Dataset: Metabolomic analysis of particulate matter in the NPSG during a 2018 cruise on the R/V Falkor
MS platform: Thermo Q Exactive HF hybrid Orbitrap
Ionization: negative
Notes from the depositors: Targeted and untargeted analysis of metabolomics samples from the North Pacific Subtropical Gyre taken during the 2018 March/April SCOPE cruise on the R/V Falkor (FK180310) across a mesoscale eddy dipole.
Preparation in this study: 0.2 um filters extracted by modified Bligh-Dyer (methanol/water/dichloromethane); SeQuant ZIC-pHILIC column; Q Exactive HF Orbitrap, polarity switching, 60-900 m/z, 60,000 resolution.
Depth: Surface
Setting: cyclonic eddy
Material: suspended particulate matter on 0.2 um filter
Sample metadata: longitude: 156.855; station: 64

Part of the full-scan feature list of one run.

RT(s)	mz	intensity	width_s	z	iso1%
882	61.017	3.8e5	13	-	-
882	121.040	3.8e5	7	-	-
882	138.066	3.7e5	5	-	-
882	98.024	3.6e5	8	-	-
882	125.035	3.6e5	5	-	-
882	99.019	3.6e5	8	-	-
882	186.078	3.4e5	8	-	-
882	147.067	3.4e5	15	-	-
882	189.078	3.1e5	20	-	-
882	177.077	3.1e5	7	-	-
882	137.035	3.1e5	13	-	-
882	172.062	2.9e5	7	-	-
882	191.057	2.5e5	6	-	-
882	161.046	2.5e5	9	-	-
882	116.024	2.3e5	14	-	-
882	67.029	2.3e5	16	-	-
882	164.046	2.2e5	17	-	-
882	202.073	2.2e5	7	-	-
882	138.030	2.1e5	18	-	-
882	134.071	2.1e5	15	-	-
882	119.024	1.9e5	44	-	-
882	173.082	1.9e5	38	-	-
882	96.056	1.8e5	18	-	-
882	133.040	1.8e5	25	-	-
882	146.035	1.8e5	40	-	-
882	259.119	1.5e5	41	-	-
882	289.129	1.4e5	80	-	-
882	110.024	1.3e5	12	-	-
882	191.093	1.3e5	12	-	-
882	160.062	1.2e5	14	-	-
882	100.039	1.1e5	13	-	-
882	164.082	1.1e5	9	-	-
883	158.934	6.2e5	4	-	-
883	80.011	3.6e5	5	-	-
883	144.975	2.2e5	8	-	-
883	160.051	2.0e5	7	-	-
883	146.071	1.9e5	21	-	-
883	215.092	1.8e5	18	-	-
883	216.089	1.8e5	27	-	-
883	231.088	8.8e4	9	-	-
885	187.097	1.2e5	14	-	-
885	204.089	1.2e5	7	-	-
885	260.873	1.2e5	12	-	-
887	111.019	2.9e5	7	-	-
889	227.316	1.8e5	32	-	-
890	121.028	1.9e5	9	-	-
891	130.040	4.8e5	22	-	-
891	60.967	4.7e5	7	-	-
891	116.927	3.5e5	40	-	-
892	61.017	6.2e5	4	-	-
892	60.980	1.7e5	10	-	-
892	95.979	1.6e5	57	-	-
892	61.005	1.4e5	27	-	-
892	291.145	7.2e4	5	-	-
892	233.103	7.2e4	12	-	-
892	125.899	6.8e4	14	-	-
893	171.067	3.4e5	13	-	-
893	61.009	1.5e5	24	-	-
894	157.015	1.2e5	36	-	-
894	128.034	9.1e4	32	-	-
894	191.056	7.6e4	7	-	-
895	60.870	5.4e5	6	-	-
895	133.040	1.5e5	13	-	-
896	75.993	2.9e5	28	-	-
896	116.024	1.2e5	9	-	-
896	139.050	1.1e5	13	-	-
897	171.138	8.3e4	12	-	-
897	65.013	7.0e5	6	-	-
897	134.035	4.7e5	16	-	-
897	122.035	4.4e5	13	-	-
897	107.024	3.4e5	10	-	-
897	135.055	1.3e5	15	-	-
897	166.061	1.3e5	14	-	-
897	273.135	9.2e4	27	-	-
898	96.911	2.0e5	10	-	-
898	202.073	1.2e5	13	-	-
898	89.023	1.1e5	15	-	-
898	84.008	9.9e4	11	-	-
899	103.003	1.0e5	12	-	-
899	149.994	8.4e4	8	-	-
900	227.319	1.8e5	32	-	-
900	137.940	9.4e4	6	-	-
900	243.124	9.4e4	13	-	-
901	64.000	1.1e5	10	-	-
902	80.011	6.1e5	4	-	-
902	156.942	3.2e5	6	-	-
902	180.957	3.2e5	4	-	-
902	246.930	2.0e5	9	-	-
902	61.009	1.6e5	50	-	-
902	192.910	1.0e5	7	-	-
902	155.071	8.3e4	4	-	-
903	278.872	1.7e5	21	-	-
904	190.073	1.4e5	22	-	-
904	100.039	1.2e5	24	-	-
905	61.010	1.4e5	20	-	-
905	103.998	8.4e4	9	-	-
906	256.237	9.2e4	7	-	-
906	149.008	9.0e4	7	-	-
907	60.979	1.7e5	9	-	-
908	227.314	1.6e5	31	-	-
